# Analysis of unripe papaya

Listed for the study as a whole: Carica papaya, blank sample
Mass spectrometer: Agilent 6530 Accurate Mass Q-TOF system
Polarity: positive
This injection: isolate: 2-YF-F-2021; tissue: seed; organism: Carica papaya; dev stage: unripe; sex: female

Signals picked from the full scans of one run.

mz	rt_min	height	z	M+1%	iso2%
130.084	2.32	1.6e4	1	13	-
174.110	2.32	1.4e4	-	-	-
210.059	2.32	4.7e3	-	-	-
342.136	2.33	6.7e3	-	-	-
242.134	2.33	5.5e3	-	-	-
307.080	2.33	5.3e3	-	-	-
218.135	2.33	4.9e3	-	-	-
167.018	2.33	3.8e3	-	-	-
177.037	2.33	3.1e4	1	9	-
146.091	2.33	1.2e4	-	-	-
240.070	2.33	6.2e3	-	-	-
238.089	2.33	5.1e3	-	-	-
219.126	2.33	3.9e3	-	-	-
118.085	2.34	2.4e5	1	6	1
72.081	2.34	9.2e4	1	5	-
141.016	2.34	1.2e4	-	-	-
263.086	2.34	4.5e4	1	15	4
95.011	2.34	4.0e3	-	-	-
229.972	2.36	1.2e4	-	-	-
291.017	2.37	3.9e4	1	22	-
306.995	2.37	8.2e3	-	-	-
321.959	2.37	1.7e4	-	-	-
277.969	2.37	5.9e3	-	-	-
146.013	2.38	4.7e3	-	-	-
293.013	2.38	1.1e4	-	-	-
154.003	2.38	9.4e3	2	14	-
146.014	2.38	4.8e3	-	-	-
322.966	2.39	1.2e4	-	-	-
441.015	2.39	4.7e3	-	-	-
425.037	2.42	8.3e3	-	-	-
388.987	2.42	3.8e3	1	34	-
123.010	2.42	8.2e3	-	-	-
152.021	2.47	4.0e3	-	-	-
256.126	2.48	1.6e4	1	15	-
131.000	2.48	6.3e3	-	-	-
309.115	2.48	4.0e3	-	-	-
274.090	2.50	1.1e4	-	-	-
222.059	2.50	6.7e3	-	-	-
152.018	2.50	4.3e3	-	-	-
172.974	2.51	4.9e3	-	-	-
198.023	2.52	4.5e3	-	-	-
152.022	2.52	4.3e3	-	-	-
203.002	2.56	5.4e3	-	-	-
127.029	2.59	4.0e3	-	-	-
308.088	2.67	2.6e4	-	-	-
158.965	2.69	5.8e3	-	-	-
312.109	2.72	4.1e3	-	-	-
123.054	2.73	7.5e3	-	-	-
200.126	2.77	2.7e4	1	12	-
133.054	2.78	4.4e3	-	-	-
150.057	2.81	1.6e4	-	-	-
127.026	2.82	4.4e3	-	-	-
133.030	2.82	3.7e3	-	-	-
202.178	2.86	8.2e3	-	-	-
227.145	2.87	1.4e4	-	-	-
226.142	2.89	1.1e5	-	-	-
210.059	2.89	9.0e3	1	12	-
129.017	2.89	6.4e3	-	-	-
175.022	2.90	4.4e3	-	-	-
229.152	2.90	1.2e4	1	19	-
314.095	2.91	5.9e3	-	-	-
244.151	2.92	5.4e3	-	-	-
113.034	2.92	5.0e3	-	-	-
218.136	2.93	3.7e3	-	-	-
268.102	2.93	4.1e4	1	16	-
259.090	2.93	2.1e4	-	-	-
131.052	2.93	1.5e4	-	-	-
135.043	2.93	7.4e3	-	-	-
229.973	2.93	4.2e3	-	-	-
198.023	2.93	4.1e3	-	-	-
219.133	2.93	3.9e3	-	-	-
127.031	2.93	3.9e3	-	-	-
84.039	2.94	1.6e4	-	-	-
130.049	2.94	3.0e5	-	-	-
284.096	2.94	1.6e4	-	-	-
84.044	2.94	1.4e4	-	-	-
241.152	2.94	1.4e4	-	-	-
183.082	2.94	1.1e4	-	-	-
344.129	2.94	8.9e3	-	-	-
289.053	2.94	4.9e3	-	-	-
548.177	2.94	4.2e3	1	22	-
152.052	2.95	1.1e4	-	-	-
202.142	2.96	1.4e5	1	11	-
182.079	2.96	1.0e5	-	-	-
294.152	2.96	8.4e4	1	14	3
276.142	2.96	2.2e4	-	-	-
165.053	2.96	1.9e4	-	-	-
176.090	2.96	1.9e4	1	9	-
136.073	2.96	1.8e4	-	-	-
184.129	2.96	4.7e3	-	-	-
123.043	2.96	4.7e3	-	-	-
86.097	3.01	6.3e4	1	6	-
132.102	3.01	2.6e5	1	7	1
241.155	3.01	4.9e3	-	-	-
229.157	3.12	1.0e4	-	-	-
229.159	3.13	1.1e4	-	-	-
228.159	3.13	3.5e4	-	-	-
158.965	3.15	5.4e3	-	-	-
342.138	3.24	6.6e3	-	-	-
132.101	3.25	2.0e5	1	7	1
86.096	3.26	4.2e4	-	-	-
228.157	3.35	1.6e4	1	16	-
184.058	3.36	4.6e3	-	-	-
305.140	3.56	4.2e3	-	-	-
304.136	3.57	2.5e4	-	-	-
107.048	3.58	8.2e3	1	8	-
325.065	3.59	5.2e3	-	-	-
270.131	3.91	5.7e3	-	-	-
141.957	4.77	1.1e4	-	-	-
328.136	4.92	3.8e3	-	-	-
139.038	4.95	6.1e3	-	-	-
369.063	4.95	5.4e3	-	-	-
158.965	4.99	5.5e3	-	-	-
228.157	5.23	9.8e3	1	18	-
158.964	5.38	6.5e3	-	-	-
168.049	5.43	3.8e3	-	-	-
167.089	5.50	8.7e3	-	-	-
120.081	5.52	2.6e4	1	11	-
166.086	5.52	8.0e4	-	-	-
151.034	5.91	5.5e3	-	-	-
158.963	6.07	5.7e3	-	-	-
127.024	6.08	6.2e3	-	-	-
220.117	6.58	5.3e3	1	11	-
125.985	6.63	4.1e3	-	-	-
84.959	7.65	3.8e3	-	-	-
135.091	7.66	5.9e3	-	-	-
158.964	7.74	7.3e3	-	-	-
134.059	8.98	6.1e3	-	-	-
331.101	8.98	1.0e4	-	-	-
312.087	8.98	4.4e3	-	-	-
169.049	8.99	2.2e4	-	-	-
761.115	8.99	5.5e3	-	-	-
170.044	8.99	1.1e4	-	-	-
433.026	8.99	6.5e3	-	-	-
168.047	9.01	2.3e5	-	-	-
410.054	9.02	7.0e3	-	-	-
330.098	9.03	5.6e4	-	-	-
432.023	9.03	2.1e4	-	-	-
448.001	9.03	8.7e3	-	-	-
858.097	9.03	4.6e3	-	-	-
332.098	9.03	4.1e3	-	-	-
91.054	9.04	1.0e4	-	-	-
473.050	9.06	9.3e3	-	-	-
314.103	9.06	4.6e3	1	23	-
490.064	9.09	7.6e3	-	-	-
383.009	9.10	4.5e3	-	-	-
434.022	9.10	6.2e3	-	-	-
84.960	9.74	4.0e3	-	-	-
125.985	10.05	4.3e3	-	-	-
149.952	10.31	3.8e3	-	-	-
158.964	10.87	6.8e3	-	-	-
97.968	10.87	4.1e3	-	-	-
141.958	11.00	1.2e4	-	-	-
158.966	11.04	6.0e3	-	-	-
151.034	11.09	7.1e3	-	-	-
158.965	11.23	6.9e3	-	-	-
110.008	11.25	1.3e4	-	-	-
125.986	11.27	4.0e3	-	-	-
127.024	11.36	6.9e3	-	-	-
127.071	11.42	8.9e3	-	-	-
168.050	11.59	4.5e3	-	-	-
168.050	11.89	3.9e3	-	-	-
151.035	11.97	6.8e3	-	-	-
127.071	11.97	8.1e3	-	-	-
168.051	12.03	3.8e3	-	-	-
158.964	12.41	5.7e3	-	-	-
149.952	12.49	3.8e3	-	-	-
168.050	12.61	4.0e3	-	-	-
114.091	13.32	4.0e3	-	-	-
337.088	13.61	4.9e3	-	-	-
315.107	13.62	2.0e4	1	16	-
418.243	13.62	5.9e3	1	27	-
169.043	13.62	5.5e3	2	25	-
353.062	13.62	4.1e3	1	22	-
177.030	13.62	4.0e3	-	-	-
332.134	13.62	5.6e4	1	17	3
383.081	13.62	3.9e3	1	34	-
169.045	13.64	5.5e3	-	-	-
298.097	13.68	2.2e4	1	17	8
434.239	13.71	4.0e3	-	-	-
127.023	13.76	5.5e3	-	-	-
188.070	13.80	1.4e4	-	-	-
205.097	13.81	2.3e4	1	16	-
158.964	13.90	5.3e3	-	-	-
418.246	13.91	4.5e3	-	-	-
158.963	13.97	4.6e3	-	-	-
418.246	13.97	6.2e3	-	-	-
418.243	13.99	6.8e3	-	-	-
158.963	14.03	4.3e3	-	-	-
922.010	14.17	6.7e4	-	-	-
121.051	14.17	7.1e3	-	-	-
284.076	14.19	4.5e3	-	-	-
371.217	14.30	5.9e3	1	27	-
418.242	14.38	1.0e5	1	24	4
155.153	14.58	4.2e3	-	-	-
351.100	14.77	4.0e3	-	-	-
346.147	14.78	1.9e4	-	-	-
307.078	15.02	4.2e3	1	21	-
125.985	15.17	4.1e3	-	-	-
130.158	15.23	1.1e4	1	12	-
